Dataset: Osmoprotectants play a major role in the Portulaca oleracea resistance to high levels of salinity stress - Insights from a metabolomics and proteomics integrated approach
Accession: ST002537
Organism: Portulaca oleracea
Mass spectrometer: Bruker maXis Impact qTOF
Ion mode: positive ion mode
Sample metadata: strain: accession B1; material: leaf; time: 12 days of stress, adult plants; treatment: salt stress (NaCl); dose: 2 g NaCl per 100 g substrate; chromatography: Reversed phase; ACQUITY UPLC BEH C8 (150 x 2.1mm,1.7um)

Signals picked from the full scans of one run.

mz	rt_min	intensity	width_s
413.3	16.96	5.5e3	7
325.3	16.96	6.4e3	7
107.0	16.96	4.8e3	8
457.4	16.96	4.5e3	8
378.9	16.97	3.7e3	6
242.9	16.97	1.4e4	6
462.9	16.98	3.3e3	6
394.9	16.99	4.3e3	6
385.3	16.99	4.5e3	5
174.9	16.99	3.0e3	9
326.9	17.00	3.0e3	7
258.9	17.00	1.4e4	6
410.8	17.00	4.5e3	5
478.8	17.01	4.4e3	5
274.9	17.01	1.2e4	5
289.0	17.01	3.4e3	10
276.9	17.02	3.1e3	5
122.9	17.02	1.7e4	6
206.9	17.02	3.3e3	4
585.4	17.02	3.2e3	5
342.9	17.02	3.2e3	5
248.9	17.02	3.0e3	5
290.8	17.02	3.0e3	4
194.1	17.03	6.6e3	10
112.9	17.03	3.0e3	5
190.9	17.04	6.3e3	6
403.1	17.06	4.0e3	6
325.3	17.07	9.0e3	7
387.1	17.07	5.5e3	2
145.0	17.07	5.0e3	18
262.0	17.07	3.6e3	3
156.0	17.07	1.4e4	1
284.3	17.07	1.1e4	2
124.1	17.07	4.2e3	2
247.2	17.08	2.1e4	2
471.8	17.08	9.1e3	2
180.0	17.08	9.0e3	2
320.9	17.08	7.5e3	3
143.0	17.08	6.4e3	2
133.0	17.08	5.4e3	2
182.0	17.08	5.2e3	2
453.8	17.08	5.1e3	2
302.9	17.08	4.2e3	3
513.8	17.08	4.0e3	2
489.8	17.08	4.0e3	2
205.0	17.08	3.6e3	2
467.8	17.08	3.5e3	3
531.9	17.08	3.0e3	3
144.0	17.09	1.1e5	2
162.0	17.09	6.4e4	3
185.0	17.09	5.3e4	2
224.1	17.09	3.9e4	3
146.0	17.09	3.7e4	2
164.0	17.09	2.5e4	3
187.0	17.09	1.9e4	2
141.0	17.09	1.5e4	2
309.9	17.09	1.1e4	2
291.9	17.09	9.9e3	2
140.0	17.09	9.8e3	2
115.0	17.09	8.7e3	1
311.9	17.09	8.6e3	2
268.9	17.09	6.2e3	2
120.0	17.09	6.0e3	2
250.9	17.09	4.9e3	2
252.9	17.09	4.4e3	2
142.0	17.09	3.9e3	2
270.9	17.09	3.9e3	2
286.9	17.09	3.5e3	2
334.9	17.09	3.1e3	1
322.9	17.09	3.1e3	2
109.5	17.10	4.9e4	3
149.0	17.10	9.8e3	3
84.0	17.10	9.2e3	2
119.0	17.10	8.7e3	3
91.5	17.10	7.4e3	2
293.9	17.10	7.2e3	2
110.0	17.10	5.4e3	9
120.0	17.10	5.2e3	3
128.0	17.10	5.0e3	2
332.9	17.10	4.4e3	2
161.0	17.10	4.4e3	2
189.0	17.10	3.8e3	2
159.0	17.10	3.7e3	2
202.0	17.10	3.3e3	3
121.0	17.10	3.1e3	2
157.0	17.10	3.0e3	3
88.0	17.10	2.6e5	2
108.5	17.10	1.6e5	3
89.0	17.10	1.1e5	2
100.5	17.10	9.5e4	2
98.0	17.10	7.9e4	3
111.0	17.10	4.6e4	2
116.0	17.10	4.3e4	2
79.0	17.10	4.1e4	2
117.0	17.10	2.2e4	3
112.0	17.10	2.1e4	2
134.0	17.10	2.0e4	2
139.0	17.10	1.8e4	2
90.5	17.10	1.7e4	2
80.0	17.10	1.6e4	2
